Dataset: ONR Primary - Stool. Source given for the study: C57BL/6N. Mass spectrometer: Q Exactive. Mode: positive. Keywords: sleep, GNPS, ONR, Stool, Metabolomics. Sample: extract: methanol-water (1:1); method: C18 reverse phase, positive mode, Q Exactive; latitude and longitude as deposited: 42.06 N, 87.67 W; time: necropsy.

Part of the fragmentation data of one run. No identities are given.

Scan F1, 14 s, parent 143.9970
[m=56.9653 i=23; m=78.9972 i=22; m=84.9599 i=999; m=97.0077 i=80; m=102.0223 i=28; m=102.9704 i=209; m=120.0238 i=204; m=120.9653 i=25; m=120.9808 i=59; m=122.0193 i=317]

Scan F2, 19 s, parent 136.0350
[m=72.9376 i=79; m=76.9334 i=25; m=84.9598 i=292; m=90.9477 i=78; m=97.0078 i=150; m=99.0034 i=201; m=102.9702 i=33; m=104.0088 i=29; m=104.9635 i=90; m=107.0854 i=24; m=111.0235 i=25; m=113.0191 i=363; m=117.9597 i=68; m=122.0193 i=999; m=122.9740 i=29; m=136.0350 i=231]

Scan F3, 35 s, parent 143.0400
[m=60.9583 i=26; m=60.9872 i=28; m=78.9972 i=74; m=84.9598 i=921; m=97.0077 i=252; m=102.0130 i=82; m=102.9703 i=196; m=119.9513 i=22; m=120.0237 i=999; m=120.9809 i=71; m=121.0275 i=21]

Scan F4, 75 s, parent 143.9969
[m=56.9653 i=22; m=78.9973 i=33; m=84.9599 i=999; m=97.0077 i=130; m=102.9704 i=197; m=120.0237 i=344; m=120.9812 i=58; m=121.9663 i=22; m=122.0193 i=404]

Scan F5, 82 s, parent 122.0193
[m=56.9654 i=14; m=60.9870 i=15; m=64.9815 i=9; m=65.9996 i=8; m=78.9972 i=63; m=79.0180 i=38; m=79.0545 i=12; m=80.9452 i=13; m=84.9598 i=264; m=88.0236 i=16; m=97.0077 i=310; m=99.0033 i=45; m=100.0244 i=22; m=102.9705 i=44; m=104.0089 i=19; m=107.0732 i=14; m=116.9663 i=23; m=120.0232 i=17; m=122.0193 i=999]

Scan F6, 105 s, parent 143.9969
[m=56.9653 i=23; m=71.9521 i=20; m=78.9973 i=31; m=84.9598 i=999; m=97.0076 i=136; m=102.9702 i=165; m=120.0236 i=348; m=120.9810 i=62; m=121.9661 i=25; m=122.0193 i=465]

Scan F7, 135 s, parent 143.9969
[m=56.9653 i=22; m=60.9581 i=22; m=60.9869 i=27; m=78.9970 i=45; m=79.0180 i=31; m=84.9598 i=999; m=97.0077 i=201; m=102.0131 i=35; m=102.9704 i=190; m=104.0087 i=25; m=120.0237 i=600; m=120.9810 i=71; m=121.0268 i=26; m=121.9661 i=58; m=122.0193 i=662; m=143.9968 i=23]

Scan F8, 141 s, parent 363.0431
[m=53.0736 i=41; m=66.0179 i=49; m=67.9133 i=51; m=76.9762 i=62; m=195.7852 i=62; m=208.0395 i=281; m=226.0499 i=115; m=308.0159 i=72; m=335.0472 i=279; m=353.0587 i=999; m=354.0655 i=72; m=363.0431 i=470]

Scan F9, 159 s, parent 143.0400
[m=60.9581 i=48; m=60.9869 i=21; m=78.9973 i=51; m=84.9599 i=524; m=97.0077 i=277; m=102.0130 i=58; m=102.9704 i=93; m=120.0237 i=999; m=120.9808 i=30]

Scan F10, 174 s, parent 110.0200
[m=67.0547 i=23; m=69.0448 i=23; m=77.9990 i=94; m=79.0547 i=27; m=81.0702 i=27; m=83.0604 i=21; m=87.0042 i=999; m=93.0449 i=39; m=96.0095 i=144]

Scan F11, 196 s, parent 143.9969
[m=56.9656 i=34; m=60.9582 i=63; m=70.0132 i=34; m=78.9974 i=69; m=79.0181 i=213; m=84.9599 i=907; m=88.0232 i=101; m=97.0078 i=283; m=102.0130 i=55; m=102.9704 i=181; m=120.0237 i=738; m=120.9809 i=55; m=121.0275 i=35; m=121.9663 i=122; m=122.0194 i=999]

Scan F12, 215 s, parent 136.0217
[m=91.0545 i=25; m=109.0762 i=89; m=136.0217 i=999]

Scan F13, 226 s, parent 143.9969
[m=56.9654 i=46; m=60.9581 i=67; m=60.9868 i=39; m=70.0129 i=52; m=78.9972 i=43; m=79.0181 i=325; m=84.9598 i=640; m=88.0233 i=178; m=97.0077 i=264; m=102.0129 i=35; m=102.9702 i=126; m=104.0084 i=24; m=120.0236 i=563; m=120.9811 i=36; m=121.0273 i=34; m=121.9662 i=164; m=122.0192 i=999]

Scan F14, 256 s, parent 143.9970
[m=56.9653 i=53; m=60.9581 i=75; m=60.9868 i=29; m=62.9295 i=42; m=70.0128 i=90; m=78.9974 i=55; m=79.0181 i=401; m=84.9598 i=536; m=88.0233 i=211; m=97.0077 i=234; m=102.0127 i=50; m=102.9703 i=125; m=120.0237 i=521; m=120.9806 i=29; m=121.9662 i=194; m=122.0193 i=999]

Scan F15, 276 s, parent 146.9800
[m=64.9277 i=231; m=64.9551 i=60; m=74.0318 i=29; m=101.9268 i=31; m=122.0193 i=197; m=123.0224 i=135; m=123.9645 i=999; m=124.0149 i=483; m=130.0286 i=48]

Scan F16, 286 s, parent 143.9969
[m=56.9652 i=82; m=60.9581 i=113; m=62.9295 i=73; m=70.0129 i=121; m=78.9973 i=30; m=79.0181 i=639; m=84.9598 i=536; m=88.0232 i=339; m=97.0076 i=185; m=102.0131 i=33; m=102.9702 i=80; m=103.9559 i=53; m=104.0091 i=38; m=120.0236 i=386; m=120.9810 i=31; m=121.9661 i=503; m=122.0192 i=999]

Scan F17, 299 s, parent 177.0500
[m=50.0720 i=50; m=67.0457 i=58; m=88.0218 i=90; m=119.0490 i=268; m=119.0695 i=78; m=149.0235 i=999]

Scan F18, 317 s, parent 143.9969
[m=56.9653 i=51; m=60.9582 i=119; m=62.9295 i=199; m=70.0128 i=92; m=78.9974 i=38; m=79.0181 i=492; m=84.9599 i=420; m=88.0233 i=247; m=97.0077 i=165; m=102.9703 i=104; m=103.9556 i=101; m=120.0237 i=270; m=120.9649 i=42; m=120.9809 i=40; m=121.9662 i=999; m=122.0193 i=948]

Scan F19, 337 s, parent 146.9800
[m=64.9277 i=234; m=64.9551 i=32; m=102.9894 i=21; m=105.9537 i=66; m=122.0196 i=52; m=123.9644 i=999; m=124.0151 i=241; m=130.0286 i=51]

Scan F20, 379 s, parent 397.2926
[m=70.0382 i=27; m=97.8747 i=31; m=103.9309 i=28; m=216.8709 i=28; m=277.2588 i=31; m=370.7496 i=34; m=379.3145 i=159; m=397.2917 i=999]

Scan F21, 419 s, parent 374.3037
[m=51.3600 i=57; m=53.0864 i=66; m=53.3222 i=55; m=63.7136 i=54; m=65.4793 i=60; m=72.7144 i=59; m=83.8188 i=58; m=130.1830 i=73; m=203.7289 i=87; m=224.8095 i=77; m=252.5139 i=81; m=318.8363 i=72; m=374.3024 i=999]

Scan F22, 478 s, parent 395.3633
[m=55.0548 i=45; m=57.0705 i=67; m=81.0700 i=97; m=83.0857 i=52; m=95.0854 i=68; m=97.1017 i=65; m=104.0214 i=43; m=119.0855 i=59; m=336.3267 i=115; m=353.3535 i=94; m=395.3642 i=999]

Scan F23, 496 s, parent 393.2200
[m=128.0003 i=27; m=139.8201 i=28; m=152.8177 i=28; m=223.9340 i=33; m=307.1349 i=149; m=309.1512 i=302; m=311.1666 i=148; m=327.1617 i=146; m=329.1773 i=999; m=330.1807 i=71; m=347.1885 i=517; m=352.1964 i=36]

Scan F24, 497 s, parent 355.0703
[m=61.0112 i=87; m=62.9903 i=21; m=71.0862 i=68; m=73.0471 i=377; m=75.0266 i=101; m=77.0059 i=69; m=79.0211 i=138; m=91.0575 i=999; m=93.0365 i=185; m=95.0159 i=244; m=97.1017 i=22; m=107.0527 i=32; m=114.0738 i=21; m=117.0730 i=189; m=131.0887 i=120; m=218.8689 i=25; m=258.8634 i=25; m=268.9785 i=110; m=285.0096 i=491; m=286.0105 i=72; m=303.0209 i=74; m=308.9006 i=29; m=313.2920 i=86; m=314.2955 i=23; m=331.3039 i=60; m=355.0704 i=395]

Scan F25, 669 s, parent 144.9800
[m=62.9295 i=199; m=103.9557 i=110; m=120.9650 i=26; m=121.9662 i=999; m=144.9823 i=46]

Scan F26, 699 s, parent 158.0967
[m=76.9333 i=41; m=102.0914 i=113; m=115.9639 i=45; m=117.9598 i=64; m=133.9751 i=30; m=141.1868 i=31; m=158.0965 i=999]

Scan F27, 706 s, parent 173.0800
[m=59.0608 i=10; m=90.9033 i=12; m=131.0816 i=9; m=131.9299 i=9; m=132.0554 i=11; m=132.0808 i=12; m=133.0758 i=20; m=145.0761 i=13; m=146.0711 i=9; m=149.0702 i=9; m=149.9405 i=25; m=150.0658 i=10; m=157.0762 i=12; m=173.0790 i=999]

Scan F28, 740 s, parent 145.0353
[m=62.9295 i=69; m=78.9973 i=22; m=84.9598 i=278; m=97.0076 i=97; m=102.9704 i=50; m=103.9556 i=26; m=121.9662 i=289; m=122.0192 i=999; m=126.9555 i=21; m=145.0349 i=29]
